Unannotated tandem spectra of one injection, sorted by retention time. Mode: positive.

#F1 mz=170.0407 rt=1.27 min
{"Mz": [68.9822, 86.9925, 93.0571, 100.0242, 105.0032, 107.9595, 111.0095, 118.0343, 119.0298, 123.0138, 126.0920, 128.0191, 128.9504, 129.0208, 137.0400, 146.0296, 146.9615, 147.0243, 147.0499, 160.0452, 165.0348, 165.0605], "h": [31, 287, 42, 104, 999, 176, 35, 47, 201, 345, 61, 608, 56, 209, 146, 187, 56, 643, 275, 73, 236, 110]}

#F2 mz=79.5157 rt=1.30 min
{"Mz": [56.9650, 58.5048, 58.9980, 59.5214, 60.9867, 67.5099, 68.5263, 71.0291, 76.5150, 77.0128], "h": [999, 40, 30, 82, 99, 234, 48, 165, 219, 24]}

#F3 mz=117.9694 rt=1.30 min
{"Mz": [58.9328, 58.9979, 76.9329, 77.0082, 82.0136, 94.9433, 95.0188, 100.0241, 117.9695], "h": [59, 76, 38, 75, 136, 22, 21, 999, 43]}

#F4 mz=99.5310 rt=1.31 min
{"Mz": [56.9649, 57.9349, 58.9428, 58.9980, 77.0082, 82.0136, 82.0649, 95.0188, 97.0076], "h": [25, 37, 22, 763, 353, 999, 24, 55, 85]}

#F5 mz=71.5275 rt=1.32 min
{"Mz": [50.5160, 55.0545, 58.9980, 59.5213, 59.9988, 60.0216, 60.5201, 60.9579, 60.9956, 62.0239, 68.5264, 69.0268, 69.5252, 71.5297], "h": [76, 37, 218, 999, 37, 235, 230, 21, 40, 23, 717, 140, 163, 126]}

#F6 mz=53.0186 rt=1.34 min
{"Mz": [51.0232], "h": [999]}

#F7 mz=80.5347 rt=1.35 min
{"Mz": [53.0025, 53.0389, 54.0341, 55.0180, 56.9650, 58.9609, 58.9979, 59.9610, 59.9989, 60.0219, 60.9578, 60.9867, 60.9955, 62.0237, 65.0386, 69.0237, 69.0270, 71.0291, 72.0277, 77.0082, 78.0089, 78.9968, 79.0059], "h": [151, 447, 28, 21, 48, 37, 146, 35, 28, 101, 274, 35, 28, 73, 25, 39, 55, 999, 276, 115, 29, 107, 43]}

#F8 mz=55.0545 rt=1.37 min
{"Mz": [51.0233, 53.0025, 53.0389, 55.0545], "h": [19, 142, 351, 999]}

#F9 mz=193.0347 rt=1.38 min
{"Mz": [124.9224, 125.1392, 193.0345], "h": [660, 53, 999]}

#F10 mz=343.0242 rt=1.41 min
{"Mz": [90.9764, 122.9243, 190.9117, 191.0763, 207.0503], "h": [27, 298, 33, 108, 999]}

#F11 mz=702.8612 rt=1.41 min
{"Mz": [90.9762, 158.9638, 226.9510, 294.9384, 362.9254, 430.9126], "h": [94, 148, 999, 58, 206, 51]}

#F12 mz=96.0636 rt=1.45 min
{"Mz": [68.0451, 68.0495, 69.0528, 96.0634], "h": [6, 39, 128, 999]}

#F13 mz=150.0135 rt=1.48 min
{"Mz": [62.9819, 120.0030, 150.0136], "h": [605, 999, 780]}

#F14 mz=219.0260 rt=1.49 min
{"Mz": [62.9818, 82.9448, 86.9929, 95.0602, 159.0502, 177.0607, 202.0562], "h": [139, 27, 76, 56, 999, 498, 63]}

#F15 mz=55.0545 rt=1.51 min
{"Mz": [51.0233, 53.0025, 53.0389, 55.0545], "h": [17, 159, 354, 999]}

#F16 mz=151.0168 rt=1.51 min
{"Mz": [52.9875, 62.9820, 151.0175], "h": [519, 672, 999]}

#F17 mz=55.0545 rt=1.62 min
{"Mz": [51.0233, 53.0026, 53.0389, 55.0545], "h": [14, 196, 358, 999]}

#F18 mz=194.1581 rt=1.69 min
{"Mz": [56.0496, 61.0399, 65.0538, 70.9007, 84.0445, 84.0807, 92.0811, 113.9311, 118.0862, 119.0896, 123.8836, 176.0915], "h": [36, 69, 36, 44, 47, 49, 90, 36, 700, 999, 45, 150]}

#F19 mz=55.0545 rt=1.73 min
{"Mz": [51.0232, 51.8949, 53.0025, 53.0389, 55.0545], "h": [18, 10, 182, 394, 999]}

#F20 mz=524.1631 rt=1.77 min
{"Mz": [56.0497, 136.0426, 182.0480], "h": [105, 163, 999]}

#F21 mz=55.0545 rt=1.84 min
{"Mz": [51.0232, 53.0025, 53.0389, 55.0545], "h": [13, 191, 382, 999]}

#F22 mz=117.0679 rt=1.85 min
{"Mz": [69.0335, 70.0652, 71.0684], "h": [37, 273, 999]}

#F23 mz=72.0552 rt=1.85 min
{"Mz": [53.0389, 55.0545, 56.0498, 57.0576], "h": [37, 999, 56, 309]}

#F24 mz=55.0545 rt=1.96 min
{"Mz": [51.0233, 53.0025, 53.0389, 55.0545], "h": [12, 166, 357, 999]}

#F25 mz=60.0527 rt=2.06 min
{"Mz": [60.0446, 60.0527, 60.0810], "h": [999, 335, 152]}

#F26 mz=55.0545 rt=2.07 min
{"Mz": [51.0232, 53.0025, 53.0389, 55.0545], "h": [22, 148, 390, 999]}

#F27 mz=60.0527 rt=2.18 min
{"Mz": [54.0059, 60.0527], "h": [9, 999]}

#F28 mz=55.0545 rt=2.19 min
{"Mz": [53.0025, 53.0389, 55.0545], "h": [156, 353, 999]}

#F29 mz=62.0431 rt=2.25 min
{"Mz": [53.9996, 54.7790, 59.6380, 59.6718, 62.0432], "h": [14, 13, 14, 13, 999]}

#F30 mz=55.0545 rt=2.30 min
{"Mz": [51.0232, 53.0025, 53.0389, 55.0545], "h": [26, 157, 364, 999]}

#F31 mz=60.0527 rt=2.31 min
{"Mz": [54.0059, 60.0528, 60.0557], "h": [9, 999, 137]}

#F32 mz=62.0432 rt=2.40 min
{"Mz": [55.2036, 62.0432], "h": [16, 999]}

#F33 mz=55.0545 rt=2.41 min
{"Mz": [51.0231, 53.0025, 53.0389, 55.0545], "h": [25, 174, 365, 999]}

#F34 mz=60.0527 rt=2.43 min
{"Mz": [54.0059, 60.0527], "h": [10, 999]}

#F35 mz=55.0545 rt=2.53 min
{"Mz": [51.0233, 53.0025, 53.0389, 55.0545], "h": [12, 168, 382, 999]}

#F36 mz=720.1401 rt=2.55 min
{"Mz": [92.0830, 186.9696, 198.9683, 203.9719, 215.9716, 216.9788, 233.9818, 234.9909, 257.9816, 270.9879, 275.9922, 277.0013, 287.9927, 288.9999, 299.9925, 301.0005, 303.9899, 306.0016, 307.0112, 318.0045, 319.0113, 331.0132, 336.0146, 337.0203, 360.0123, 361.0213, 378.0233, 379.0312, 396.0334, 397.0423, 438.0459, 439.0529, 499.0797, 540.0779, 541.0840, 601.1055], "h": [44, 50, 79, 47, 145, 96, 405, 41, 103, 43, 849, 397, 71, 288, 57, 129, 46, 66, 93, 49, 233, 52, 80, 162, 143, 125, 177, 466, 449, 231, 259, 690, 45, 47, 999, 565]}

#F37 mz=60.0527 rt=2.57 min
{"Mz": [54.0059, 60.0528, 60.0557], "h": [15, 999, 137]}

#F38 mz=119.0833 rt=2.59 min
{"Mz": [55.0545, 56.0579, 72.0807, 73.0840], "h": [32, 113, 276, 999]}

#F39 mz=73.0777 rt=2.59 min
{"Mz": [54.0422, 55.0545, 56.0578, 57.0532, 57.0575, 58.0609], "h": [38, 310, 999, 27, 70, 194]}

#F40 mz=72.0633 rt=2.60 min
{"Mz": [53.0389, 55.0545, 56.0497, 57.0575], "h": [37, 999, 53, 300]}

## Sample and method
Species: Homo sapiens
Material: vaginal fluid
Method: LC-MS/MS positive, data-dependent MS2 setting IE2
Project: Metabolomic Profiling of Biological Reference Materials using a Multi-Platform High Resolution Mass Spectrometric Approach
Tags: Metabolomics, Biofluid
